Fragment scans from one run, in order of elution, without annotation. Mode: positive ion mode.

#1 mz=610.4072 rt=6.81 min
strong (>30%): 280.264
medium (5-30%): 149.131 263.237 279.230 281.053 296.254 296.268 297.262 318.240 355.072
weak (<5%): 93.073 109.102 245.225 245.247 316.223

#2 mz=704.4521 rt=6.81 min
strong (>30%): 280.264 313.077 318.243 369.134 425.195 630.388
medium (5-30%): 133.104 191.106 263.238 351.127 407.185 407.261 409.195 617.378 630.367 686.428 704.453
weak (<5%): 245.228

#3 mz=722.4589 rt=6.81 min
strong (>30%): 280.263 369.133 425.195 666.211
medium (5-30%): 161.137 191.107 221.113 235.096 236.099 245.230 263.229 280.237 296.252 301.075 313.073 318.240 351.126 427.217 427.244 431.125 488.172 513.161 514.150 598.160 651.415
weak (<5%): 367.164 379.117

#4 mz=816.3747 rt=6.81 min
strong (>30%): 309.074 816.368
medium (5-30%): 121.065 163.074 309.089 313.062 351.175 353.148 399.140 511.224 563.169 799.324
weak (<5%): 107.049 133.073 145.064 393.150

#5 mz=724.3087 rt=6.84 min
strong (>30%): 651.221 668.226 707.282
medium (5-30%): 318.249 320.252 339.122 367.123 368.127 427.229 638.220 639.223 650.201
weak (<5%): 219.103 280.264 499.179 583.164

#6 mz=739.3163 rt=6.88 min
strong (>30%): 221.116 651.201 707.287
medium (5-30%): 165.053 285.076 320.257 365.139 463.139 499.158 519.201 531.171 531.205 615.150 619.174 631.158 683.234 689.215 722.257
weak (<5%): 365.121

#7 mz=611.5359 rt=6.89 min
strong (>30%): 263.235 280.265 316.227 318.241
medium (5-30%): 245.224 279.227 281.262 281.271 296.243 297.271 319.252
weak (<5%): 86.096 212.200

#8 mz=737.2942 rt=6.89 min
strong (>30%): 367.152 649.209 681.204 705.252
medium (5-30%): 137.059 221.123 299.092 318.240 325.073 327.090 329.094 339.125 353.137 367.109 369.131 397.144 459.149 469.249 545.241 637.207 667.182 667.205 681.233 681.256 705.225 705.287 719.267
weak (<5%): 296.250 327.118

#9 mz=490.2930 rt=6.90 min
strong (>30%): 116.968 195.036
medium (5-30%): 95.089 109.103 133.099 268.064 293.037 294.068 296.260 297.070 309.078 311.100 455.322 472.313 490.287
weak (<5%): 189.162 201.166

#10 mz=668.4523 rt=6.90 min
strong (>30%): 280.262 296.261 633.205
medium (5-30%): 235.210 261.212 279.230 279.248 327.255
weak (<5%): 123.122

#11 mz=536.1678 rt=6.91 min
strong (>30%): 281.054 326.964
medium (5-30%): 147.066 164.086 195.034 221.083 223.067 297.093 320.257 341.009 415.022 415.049 483.304 503.093 519.129
weak (<5%): 149.099 207.034 248.989 265.023

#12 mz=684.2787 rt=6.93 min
strong (>30%): 631.240
medium (5-30%): 195.130 231.065 279.225 280.259 296.268 341.015 341.036 401.183 415.145 416.151 416.177 419.201 559.239 631.190 631.270 649.249 649.267
weak (<5%): 107.046 401.169 457.145

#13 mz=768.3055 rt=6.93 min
strong (>30%): 329.104 695.198 695.227 712.215 719.251 751.272 751.303
medium (5-30%): 221.118 263.232 280.261 296.266 337.105 381.170 417.178 418.187 473.137 657.192 680.209 712.255 715.251 719.293 733.265 736.255 736.299 736.329 751.227
weak (<5%): 334.220 334.241 367.155

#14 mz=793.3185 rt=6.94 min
strong (>30%): 793.314
medium (5-30%): 137.061 153.061 177.016 223.139 287.129 351.117 353.139 369.129 383.126 400.123 433.235 457.151 457.181 498.323 519.170 521.192 687.353 687.379 691.289 733.305 733.364 733.414 737.277 737.294 747.297 758.441 761.276
weak (<5%): 191.067 221.130 369.177 569.242 775.289

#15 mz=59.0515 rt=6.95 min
strong (>30%): 43.021
medium (5-30%): 41.043 42.014 44.028 53.003 59.051
weak (<5%): 42.020

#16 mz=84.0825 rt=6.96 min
strong (>30%): 42.037
medium (5-30%): 41.042 43.059 57.936

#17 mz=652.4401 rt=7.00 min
strong (>30%): 296.262 409.332 435.318 437.325 437.343 453.335 635.412
medium (5-30%): 95.089 119.083 121.099 147.045 161.134 171.116 175.145 189.165 189.176 199.146 231.179 269.196 279.226 280.271 351.268 409.304 497.373 635.368 652.447
weak (<5%): 91.056 319.230 351.284

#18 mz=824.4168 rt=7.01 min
strong (>30%): 253.084 285.114 483.187 585.244 585.287 687.307
medium (5-30%): 217.091 280.288 291.102 318.222 359.136 391.128 483.159 527.220 585.256 603.255
weak (<5%): 323.135

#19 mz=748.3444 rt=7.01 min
strong (>30%): 269.085 296.261 380.110 453.187 748.349
medium (5-30%): 107.050 133.067 133.086 145.065 163.077 189.091 235.104 279.230 280.263 295.121 296.291 318.245 381.144 419.187 434.271 451.218 451.284 453.298 677.430 692.205 693.178 693.246 695.373 716.244 717.242 730.220 730.251 731.244 731.526
weak (<5%): 297.262 563.247

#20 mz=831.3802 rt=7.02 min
strong (>30%): 353.142 409.205
medium (5-30%): 153.016 201.130 279.067 296.263 335.128 355.111 355.125 423.170 447.143 813.515 814.508 831.392
weak (<5%): 585.352

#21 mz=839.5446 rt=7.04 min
strong (>30%): 296.259
medium (5-30%): 279.236 417.125

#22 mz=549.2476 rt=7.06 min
strong (>30%): 161.061 291.098 323.131 447.178 549.254
medium (5-30%): 137.058 259.076 260.081 263.121 276.074 291.123 296.256 345.113 467.112
weak (<5%): 263.111 425.205

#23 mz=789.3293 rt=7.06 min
strong (>30%): 273.119 367.155
medium (5-30%): 151.039 301.149 389.133 395.149 771.329 771.497

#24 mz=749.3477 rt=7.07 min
strong (>30%): 69.035 155.069 241.108 717.221
medium (5-30%): 242.114 259.121 327.142 345.153 363.163 379.135 381.136 395.112 413.175 431.188 479.337 499.217 517.215 535.237 585.264 603.265 603.280 625.267 633.165 641.405 675.183 689.240 689.310 693.225 717.271 731.214 749.354
weak (<5%): 57.073 541.173

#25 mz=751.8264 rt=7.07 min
strong (>30%): 69.036 155.069 281.102 367.137 625.235 696.205 711.318 717.281
medium (5-30%): 70.041 87.046 121.063 155.083 369.141 383.098 395.112 703.266 720.282 749.311 749.840

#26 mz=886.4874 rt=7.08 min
strong (>30%): 886.479
medium (5-30%): 394.203 471.206 493.292 640.349 841.491 858.514 868.499
weak (<5%): 120.082 245.078 247.144 273.190 295.145 321.197 323.130 337.103 346.206 349.194 351.123 353.137 369.130 465.281 493.273 496.362 513.284 541.283 589.370 595.313 595.337 640.310 668.341 694.405 739.422 787.406 858.476 868.432

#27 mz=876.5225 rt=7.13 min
strong (>30%): 318.241 581.268
medium (5-30%): 193.086

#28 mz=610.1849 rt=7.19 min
strong (>30%): 279.235 281.056 296.257 298.269 355.073 610.194
medium (5-30%): 73.049 123.119 179.140 221.084 245.229 263.238 266.993 278.243 280.235 280.264 280.280 295.225 296.280 297.254 297.265 318.244 400.981 415.027
weak (<5%): 221.101 267.011

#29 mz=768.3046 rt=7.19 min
strong (>30%): 719.261
medium (5-30%): 219.106 235.098 296.256 663.189 680.232 719.200 736.282 751.274 751.336 751.361 768.298
weak (<5%): 251.131 701.227

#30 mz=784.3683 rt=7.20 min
strong (>30%): 735.308
medium (5-30%): 251.129 611.268 679.246 711.256 767.321
weak (<5%): 667.252

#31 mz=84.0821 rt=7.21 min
strong (>30%): 42.037
medium (5-30%): 41.043 43.057 57.937 68.051

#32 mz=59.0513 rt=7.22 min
strong (>30%): 43.021
medium (5-30%): 42.014 59.050
weak (<5%): 53.004

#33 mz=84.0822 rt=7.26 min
strong (>30%): 42.036
medium (5-30%): 41.041 43.057
weak (<5%): 57.937

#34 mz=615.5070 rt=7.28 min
strong (>30%): 318.241
medium (5-30%): 319.244 320.255

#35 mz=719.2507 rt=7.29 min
strong (>30%): 177.126 379.116 439.216 511.138 663.182 663.208 663.243 666.611 701.226
medium (5-30%): 87.042 163.078 205.121 207.102 219.144 221.122 235.099 263.176 353.130 365.143 367.157 439.193 440.205 440.222 455.086 511.188 513.149 527.145 527.166 579.132 595.127 595.251 607.117 607.169 640.417 651.180 691.246

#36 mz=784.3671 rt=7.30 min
strong (>30%): 735.286 735.318 767.350
medium (5-30%): 167.070 251.124 296.270 343.152 505.224 611.263 623.180 667.254 679.236 679.266 711.263 720.250
weak (<5%): 413.179

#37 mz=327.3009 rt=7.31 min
strong (>30%): 98.983
medium (5-30%): 67.057 77.040 79.055 80.974 95.088 117.075 145.103 152.060 175.000 296.253
weak (<5%): 119.083

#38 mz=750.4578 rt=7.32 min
strong (>30%): 277.217 371.150 439.208 715.494 718.264 733.465
medium (5-30%): 161.140 295.229 296.253 296.274 318.238 395.141 455.240
weak (<5%): 205.123

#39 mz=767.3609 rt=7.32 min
strong (>30%): 287.085 343.151 679.241 711.174 718.283 735.275 735.290 735.321 767.359
medium (5-30%): 167.070 251.138 296.070 315.114 543.205 711.237
weak (<5%): 275.107

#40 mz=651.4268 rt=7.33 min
strong (>30%): 296.265 423.318 433.298 451.321 469.332
medium (5-30%): 133.103 191.141 273.257 322.285 405.314
weak (<5%): 175.147 201.159

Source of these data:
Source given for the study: unidentified soil organisms
MS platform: TripleTOF 5600
Material: soil
Method: positive mode, TripleTOF 5600
Data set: Nitrogen deposition soil samples
Keywords: untargeted soil metabolomics
